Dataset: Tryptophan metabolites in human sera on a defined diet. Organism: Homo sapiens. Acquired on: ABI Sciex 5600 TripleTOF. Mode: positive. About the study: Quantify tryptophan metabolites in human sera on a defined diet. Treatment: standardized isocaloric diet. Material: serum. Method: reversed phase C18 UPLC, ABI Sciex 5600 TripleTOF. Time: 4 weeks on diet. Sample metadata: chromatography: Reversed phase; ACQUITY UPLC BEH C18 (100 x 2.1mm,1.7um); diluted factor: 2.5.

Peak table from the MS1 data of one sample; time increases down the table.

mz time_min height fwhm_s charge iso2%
155.122 18.44 1.6e2 12 - -
109.110 18.44 1.5e2 12 - -
373.312 18.44 1.5e2 46 - -
496.399 18.44 1.5e2 30 - -
123.128 18.44 1.5e2 14 - -
135.129 18.44 1.4e2 12 - -
382.297 18.44 1.4e2 9 - -
203.201 18.44 1.3e2 14 - -
197.211 18.44 1.2e2 9 - -
363.821 18.44 1.1e2 34 - -
121.112 18.44 1.1e2 18 - -
200.193 18.44 1.0e2 14 - -
368.348 18.44 8.5e1 37 - -
181.140 18.44 7.4e1 14 - -
217.218 18.44 5.9e1 14 - -
265.277 18.48 5.9e2 14 - -
207.196 18.48 5.0e2 12 - -
163.164 18.48 2.4e2 14 - -
161.148 18.48 2.2e2 7 - -
239.226 18.48 1.8e2 9 - -
81.075 18.48 1.2e2 12 - -
125.107 18.48 1.0e2 16 - -
335.206 18.48 8.8e1 21 - -
242.312 18.48 8.2e1 32 - -
151.163 18.48 6.8e1 14 - -
97.073 18.48 4.7e1 14 - -
465.410 18.52 1.7e2 23 - -
368.381 18.52 1.3e2 21 - -
488.421 18.52 8.9e1 25 - -
323.182 18.52 8.9e1 16 - -
350.228 18.52 7.3e1 18 - -
229.168 18.55 7.0e1 32 - -
447.393 18.59 2.5e2 60 - -
421.384 18.59 1.5e2 41 - -
403.368 18.59 1.1e2 23 - -
341.203 18.59 1.1e2 37 - -
372.362 18.59 6.0e1 39 - -
366.417 18.63 2.8e2 34 - -
384.343 18.63 1.3e2 23 - -
370.856 18.63 9.1e1 32 - -
